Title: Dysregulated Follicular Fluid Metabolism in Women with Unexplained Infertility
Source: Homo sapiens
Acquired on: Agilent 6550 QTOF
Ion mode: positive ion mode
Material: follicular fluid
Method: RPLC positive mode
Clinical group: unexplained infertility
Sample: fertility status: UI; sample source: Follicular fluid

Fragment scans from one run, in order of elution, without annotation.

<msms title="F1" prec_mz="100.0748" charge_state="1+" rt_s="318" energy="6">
<mz>100.074 100.112</mz>
<intensity>1000 24</intensity>
</msms>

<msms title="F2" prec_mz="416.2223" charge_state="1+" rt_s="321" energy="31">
<mz>216.120 159.062 123.114 202.103 102.090 115.036 145.046 101.023 217.122 124.117 119.033 144.061 414.281 121.063 176.089 203.113 133.100 105.064</mz>
<intensity>1000 510 497 408 172 164 145 90 62 60 55 42 37 37 35 32 27 24</intensity>
</msms>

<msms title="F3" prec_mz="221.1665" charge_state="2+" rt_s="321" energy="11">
<mz>102.090 123.114 258.165 221.167 140.141 259.169 302.193 424.294 380.274 121.100 184.169 120.057 301.206 231.112 113.057 101.020 240.153 223.127 135.112 124.116 223.164 381.276 133.088 161.094 157.096 177.051</mz>
<intensity>1000 918 888 805 140 100 75 69 69 62 57 51 46 38 33 31 30 29 28 26 25 24 23 22 21 21</intensity>
</msms>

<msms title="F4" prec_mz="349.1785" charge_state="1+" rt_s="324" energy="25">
<mz>349.178 121.099 144.088 107.084 109.104 228.164 330.157 195.084 252.056 265.080 312.196 183.113 133.030 112.082 209.133 275.131 229.094 165.053 145.044 240.081 171.088 173.090 187.866</mz>
<intensity>1000 12 12 11 11 11 9 9 7 7 7 7 7 6 6 6 6 6 6 5 5 5 5</intensity>
</msms>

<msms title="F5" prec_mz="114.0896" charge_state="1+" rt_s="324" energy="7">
<mz>114.089 113.962 113.055 114.122</mz>
<intensity>1000 27 23 22</intensity>
</msms>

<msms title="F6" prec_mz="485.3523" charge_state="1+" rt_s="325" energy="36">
<mz>102.090 123.115 128.104 184.165 103.094 485.351 124.119 302.190</mz>
<intensity>1000 88 65 39 39 34 24 22</intensity>
</msms>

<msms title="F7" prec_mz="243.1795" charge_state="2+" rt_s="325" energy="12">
<mz>102.090 302.191 243.179 123.114 245.125 103.093 128.104 303.196 424.299 124.119</mz>
<intensity>1000 395 369 335 103 51 46 43 29 23</intensity>
</msms>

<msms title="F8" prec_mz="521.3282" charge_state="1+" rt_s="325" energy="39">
<mz>102.090 485.352 302.190 123.114 128.104 103.093 184.167</mz>
<intensity>1000 117 114 99 75 35 32</intensity>
</msms>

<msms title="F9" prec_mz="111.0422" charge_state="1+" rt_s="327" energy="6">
<mz>111.042 111.079 110.062</mz>
<intensity>1000 98 19</intensity>
</msms>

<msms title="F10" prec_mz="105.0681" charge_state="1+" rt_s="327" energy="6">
<mz>105.068 103.054</mz>
<intensity>1000 41</intensity>
</msms>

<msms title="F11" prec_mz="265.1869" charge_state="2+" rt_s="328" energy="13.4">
<mz>265.187 164.068 206.113 246.127 165.070 121.062 236.147 208.148 198.106 102.090 136.035 245.121 133.098 123.078 105.069 160.054 146.095 237.155 328.188 165.087 225.122 302.188 205.121 101.057 145.965 187.107 123.117 267.154</mz>
<intensity>1000 368 93 66 47 39 33 29 28 25 23 21 18 15 14 14 14 13 12 12 12 11 10 10 10 10 9 8</intensity>
</msms>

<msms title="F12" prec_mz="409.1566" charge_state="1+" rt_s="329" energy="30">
<mz>409.155 407.184 102.087 349.172 194.117 389.205 138.903 180.098 163.072 243.080 193.080 163.044 177.084 122.078 199.070 121.063 275.084 155.067 407.237 287.065 124.936 229.052 293.163 205.138 289.108 247.055 290.106 182.045</mz>
<intensity>1000 234 174 138 130 122 109 90 81 75 75 72 70 66 60 60 51 49 47 47 45 44 43 43 40 36 30 29</intensity>
</msms>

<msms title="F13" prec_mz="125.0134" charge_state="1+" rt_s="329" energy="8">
<mz>125.013 100.993 110.094 101.995</mz>
<intensity>1000 16 9 6</intensity>
</msms>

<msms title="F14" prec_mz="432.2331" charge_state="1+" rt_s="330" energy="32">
<mz>105.068 121.063 106.071 111.043 122.066 129.053 120.042 107.080 273.182 147.062 119.048 167.084</mz>
<intensity>1000 367 122 54 44 40 30 26 24 23 22 21</intensity>
</msms>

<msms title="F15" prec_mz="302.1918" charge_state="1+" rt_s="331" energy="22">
<mz>102.090 123.114 302.190 128.105 103.093 201.051 144.099 145.041 109.062 123.079 124.117 112.074 111.037 228.106 219.172</mz>
<intensity>1000 406 141 107 88 50 37 31 28 28 27 25 23 21 20</intensity>
</msms>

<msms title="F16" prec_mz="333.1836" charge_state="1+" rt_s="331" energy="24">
<mz>333.184 230.040 261.104 122.064 161.093 188.146 177.049 225.057 113.056 232.114 207.169 205.114 125.095 243.162 160.093 165.029 188.927 211.148</mz>
<intensity>1000 194 18 16 14 11 10 10 10 9 9 9 9 9 6 6 5 5</intensity>
</msms>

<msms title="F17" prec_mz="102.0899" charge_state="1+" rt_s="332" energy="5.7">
<mz>102.090 102.126 102.044 102.011</mz>
<intensity>1000 326 263 45</intensity>
</msms>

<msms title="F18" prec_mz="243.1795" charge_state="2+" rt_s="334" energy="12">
<mz>102.090 123.115 302.192 243.179 303.196 424.298 103.093 128.105 184.168 124.117</mz>
<intensity>1000 399 293 251 52 40 30 28 27 23</intensity>
</msms>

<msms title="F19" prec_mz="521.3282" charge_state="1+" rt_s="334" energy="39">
<mz>102.090 485.350 123.114 128.105 302.192 103.093 486.351</mz>
<intensity>1000 144 105 85 81 40 35</intensity>
</msms>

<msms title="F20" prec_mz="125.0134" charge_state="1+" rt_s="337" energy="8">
<mz>125.013 125.056 125.105 124.046 124.080</mz>
<intensity>1000 20 14 9 6</intensity>
</msms>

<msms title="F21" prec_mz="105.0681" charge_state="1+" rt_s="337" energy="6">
<mz>105.068 103.053</mz>
<intensity>1000 62</intensity>
</msms>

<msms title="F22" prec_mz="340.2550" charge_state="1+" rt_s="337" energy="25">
<mz>209.160 114.089 322.243 340.254 227.171 113.105 226.188 210.164 115.091 323.247 115.072 228.155 228.176 117.051 208.177 132.098 323.155</mz>
<intensity>1000 796 696 559 514 361 231 79 69 67 59 55 28 27 25 25 22</intensity>
</msms>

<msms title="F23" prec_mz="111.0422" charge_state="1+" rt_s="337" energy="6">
<mz>111.042 111.079 111.018</mz>
<intensity>1000 65 24</intensity>
</msms>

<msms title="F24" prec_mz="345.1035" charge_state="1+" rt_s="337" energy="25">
<mz>284.088 345.102 268.091 256.092 133.084 267.085 285.091 193.071 252.061 254.101 210.073 269.093 209.071 197.069 237.064 182.078 223.086 102.090 130.084 195.088 224.067 241.093 169.071 253.091 208.073 236.062 211.086 195.051</mz>
<intensity>1000 878 369 241 136 102 102 66 63 62 60 52 50 48 48 46 44 43 43 43 38 38 37 34 31 29 26 26</intensity>
</msms>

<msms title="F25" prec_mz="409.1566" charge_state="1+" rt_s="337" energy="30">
<mz>409.156 105.070 183.116 102.090 362.221 121.066 122.064 124.070 407.181 327.207 231.136 255.095 407.216 127.074 155.029 109.099 256.851 289.104 247.076 251.083 145.099 250.907 227.090</mz>
<intensity>1000 182 101 92 89 61 60 53 53 53 50 48 48 44 37 37 36 33 28 26 26 23 17</intensity>
</msms>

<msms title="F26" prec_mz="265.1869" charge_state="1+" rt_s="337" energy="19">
<mz>164.068 265.187 136.037 236.148 121.063 165.071 206.111 209.056 135.027 223.137 123.037 246.126 123.114 205.071 193.132 111.042</mz>
<intensity>1000 485 135 69 67 57 42 37 33 33 26 25 23 23 21 21</intensity>
</msms>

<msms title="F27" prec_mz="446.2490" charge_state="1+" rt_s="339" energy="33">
<mz>103.037 133.084 131.067 276.164 121.062 103.089 149.061 328.169 105.068 106.070 344.234 238.982 109.103 109.063 192.065 123.077 102.090 121.085 192.090 204.142 119.082 253.046 137.042 104.039 163.093 107.083 205.007</mz>
<intensity>1000 309 81 76 59 59 44 41 38 35 35 34 34 31 31 30 30 29 29 28 27 27 24 23 22 22 20</intensity>
</msms>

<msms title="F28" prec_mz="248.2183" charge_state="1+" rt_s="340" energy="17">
<mz>106.085 132.970 107.086</mz>
<intensity>1000 39 25</intensity>
</msms>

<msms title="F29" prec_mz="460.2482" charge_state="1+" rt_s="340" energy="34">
<mz>102.090 159.063 123.114 216.118 246.130 105.068 145.049 189.075 125.011 115.036 103.092 217.126 260.143 124.116 252.907 201.015 175.070 101.020 106.073 361.161 272.148 168.135 124.990 102.023 100.045 160.064 224.088 191.029</mz>
<intensity>1000 418 287 244 178 153 148 131 91 87 82 76 71 61 53 52 50 49 47 46 45 43 43 40 33 33 28 28</intensity>
</msms>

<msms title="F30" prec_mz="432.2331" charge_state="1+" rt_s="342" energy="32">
<mz>105.068 121.063 106.071 111.043 122.066 103.036</mz>
<intensity>1000 346 72 71 54 42</intensity>
</msms>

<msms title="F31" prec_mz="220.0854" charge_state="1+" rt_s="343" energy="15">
<mz>220.085 163.028 149.012 141.067 121.097 189.042 123.116 127.051 125.014 153.066 156.090 119.082 152.025 128.060 161.129 154.039 191.050 107.088 154.072 157.085 184.127 163.120 142.069 174.096 138.051 151.010 158.993 152.060</mz>
<intensity>1000 513 147 118 109 106 101 98 96 96 79 77 76 63 56 55 54 54 50 48 44 37 37 36 36 34 33 33</intensity>
</msms>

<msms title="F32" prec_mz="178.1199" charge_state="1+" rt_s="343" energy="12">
<mz>105.032 178.119 125.012 121.022 144.091 121.063 106.034 119.026 143.083 123.041 151.027 151.072 142.075 137.094 105.064 102.012</mz>
<intensity>1000 536 174 128 107 82 79 45 35 29 27 25 25 23 23 22</intensity>
</msms>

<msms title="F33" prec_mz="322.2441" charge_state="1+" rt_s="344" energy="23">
<mz>209.161 114.089 179.083 113.105 322.244 226.189 180.086 172.130 187.051 157.096 133.063 111.043 210.162 190.116 122.038 155.062 121.097 219.084 143.084 166.082 115.091</mz>
<intensity>1000 843 457 283 241 192 71 50 48 43 42 42 37 30 29 29 29 29 27 26 24</intensity>
</msms>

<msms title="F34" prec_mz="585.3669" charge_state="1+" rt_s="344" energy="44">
<mz>102.090 123.114 202.103 128.104 284.181 145.046 385.266 324.211 101.020 121.098 162.072 255.206 402.202 125.014</mz>
<intensity>1000 247 230 71 59 43 43 35 24 24 21 20 20 20</intensity>
</msms>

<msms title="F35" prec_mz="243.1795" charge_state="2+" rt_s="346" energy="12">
<mz>102.090 243.179 123.114 302.191 193.135 202.104 345.233 193.633 303.193 127.022 173.119 128.107 245.125 180.170 424.300 188.071 425.305 169.080 139.972 324.212 175.535 121.062 197.103</mz>
<intensity>1000 529 464 355 196 95 74 66 56 48 46 40 39 27 27 25 25 24 22 22 21 21 20</intensity>
</msms>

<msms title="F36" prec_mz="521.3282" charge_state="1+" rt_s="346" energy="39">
<mz>102.090 485.350 184.166 123.114 302.191 128.105 103.091 486.356 124.988 385.264</mz>
<intensity>1000 126 101 93 87 72 38 36 24 21</intensity>
</msms>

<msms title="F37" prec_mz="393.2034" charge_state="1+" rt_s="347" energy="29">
<mz>393.203 214.046 254.100 177.087 239.079 211.084 180.063 195.089 284.088 122.024 181.072 253.091 194.079 196.092 128.047 223.084 139.042 152.068 255.098 222.074 241.086 209.118 209.068 271.097 156.072 154.060 113.042 224.051</mz>
<intensity>1000 35 34 22 19 17 14 14 12 11 10 10 9 9 9 9 7 7 7 7 7 7 7 7 6 6 6 5</intensity>
</msms>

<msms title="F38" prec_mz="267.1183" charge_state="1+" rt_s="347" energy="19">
<mz>121.063 105.068 111.042 208.072 177.121 109.063 101.059 131.083 119.048 164.068 193.046 199.146 129.053 236.068 107.084 186.122 190.939 134.062 180.059 167.102 192.099 103.040 187.145 157.044 123.059 137.095 133.064 193.118</mz>
<intensity>1000 162 142 107 99 88 84 81 80 75 74 73 67 63 58 56 56 54 53 51 51 50 47 47 44 44 43 39</intensity>
</msms>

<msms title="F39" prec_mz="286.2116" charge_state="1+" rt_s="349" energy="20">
<mz>218.150 286.213 173.094 175.109 216.135 159.078 219.155 201.123 227.122 133.064 145.100 217.135 145.063</mz>
<intensity>1000 849 113 88 79 69 53 37 26 25 25 22 21</intensity>
</msms>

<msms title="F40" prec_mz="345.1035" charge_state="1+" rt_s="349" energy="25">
<mz>284.088 345.102 268.093 256.092 181.073 237.061 285.086 194.081 239.078 195.089 182.080 267.087 128.048 254.098 109.061 236.062 252.063 226.079 224.067 252.084 257.108 269.095 180.077 178.061 225.074 156.079 196.072 102.088</mz>
<intensity>1000 627 306 219 109 84 79 69 69 65 64 57 45 44 44 42 42 37 37 36 35 35 32 32 32 31 30 29</intensity>
</msms>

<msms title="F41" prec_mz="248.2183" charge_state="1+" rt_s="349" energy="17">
<mz>106.084 107.088 248.219</mz>
<intensity>1000 63 22</intensity>
</msms>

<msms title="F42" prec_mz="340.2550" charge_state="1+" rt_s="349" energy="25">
<mz>114.090 322.244 209.163 340.254 227.171 113.105 115.093 228.155 101.059 226.188 210.162 123.113 149.129 322.173 167.153 115.073 150.049 244.195 323.247 192.133 122.026 111.077 208.177 117.038 103.071 104.069 247.145 208.127</mz>
<intensity>1000 832 785 517 488 234 129 110 92 83 67 55 52 48 46 45 45 39 38 37 37 36 35 31 30 27 25 24</intensity>
</msms>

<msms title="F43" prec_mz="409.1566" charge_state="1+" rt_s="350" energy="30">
<mz>409.157 103.019 149.090 193.066 160.037 115.036 292.102 107.083 290.101 207.114 277.157 289.099 296.146 277.092 200.140 152.066 289.158 407.210 101.019 132.889 233.064 302.188 307.099 124.983 295.241 368.383</mz>
<intensity>1000 172 170 159 143 109 93 91 63 59 54 46 45 44 43 43 38 38 35 31 30 26 26 24 24 21</intensity>
</msms>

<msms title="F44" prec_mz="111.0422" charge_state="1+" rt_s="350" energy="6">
<mz>111.042 111.078 110.059</mz>
<intensity>1000 86 6</intensity>
</msms>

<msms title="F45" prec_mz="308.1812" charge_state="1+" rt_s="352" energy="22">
<mz>121.099 149.094 251.124 147.078 249.107 167.103 131.083 111.042 165.087 144.099 105.068 123.041 125.056 148.080 107.083 103.089 103.072 105.033 123.110 209.925 187.005 103.035 166.091 308.181 107.050 132.899 139.113 207.061</mz>
<intensity>1000 859 562 452 306 292 270 242 210 203 149 117 82 61 52 45 44 41 41 40 33 32 30 29 29 28 26 26</intensity>
</msms>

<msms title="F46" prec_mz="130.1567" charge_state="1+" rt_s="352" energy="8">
<mz>130.157 117.054 112.965</mz>
<intensity>1000 13 5</intensity>
</msms>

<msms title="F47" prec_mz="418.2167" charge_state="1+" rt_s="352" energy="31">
<mz>105.068 121.063 216.118 122.065 106.072 119.047 129.052 177.085 127.080 134.087 202.106 133.075 416.131 119.082 111.042</mz>
<intensity>1000 516 85 76 72 65 61 57 46 31 29 27 27 25 24</intensity>
</msms>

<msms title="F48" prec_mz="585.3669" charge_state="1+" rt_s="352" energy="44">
<mz>102.089 123.115 202.103 284.181 145.047 128.102 184.094 129.109 302.194 385.258 162.072</mz>
<intensity>1000 260 245 77 55 42 34 28 24 21 21</intensity>
</msms>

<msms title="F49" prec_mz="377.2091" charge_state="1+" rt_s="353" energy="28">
<mz>377.209 177.085 163.068 207.095 226.092 319.032 139.072 254.102 211.084 175.138 251.079 181.071 240.899 196.097 166.064 106.037 183.075 199.095 195.084 253.129 185.128 105.032 256.881 235.089 216.105 239.079 151.113 113.094</mz>
<intensity>1000 129 51 32 29 29 26 25 19 19 18 18 17 17 16 16 16 16 16 16 15 15 15 14 13 13 12 12</intensity>
</msms>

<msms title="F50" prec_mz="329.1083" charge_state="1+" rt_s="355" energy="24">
<mz>284.088 268.093 116.106 253.094 285.092 102.089 270.095 109.062 254.101 252.062 123.077 224.065 161.129 236.069 103.073 123.115 147.099 167.101 193.115 269.094 138.123 226.152 159.114 107.083</mz>
<intensity>1000 327 260 157 72 61 56 55 54 48 47 45 44 42 40 36 34 34 32 32 31 30 28 26</intensity>
</msms>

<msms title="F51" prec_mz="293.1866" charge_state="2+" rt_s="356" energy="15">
<mz>123.115 102.090 202.104 193.136 293.188 302.192 324.214 203.106 221.117 165.052 160.129 103.091 402.210 119.084 137.059 130.156 235.137 109.100 284.182 164.607 144.060 123.079 187.145 151.094 153.098 307.094 171.137 295.187</mz>
<intensity>1000 958 653 404 384 239 149 143 129 124 122 116 105 91 88 82 81 80 78 74 70 69 67 65 63 62 62 61</intensity>
</msms>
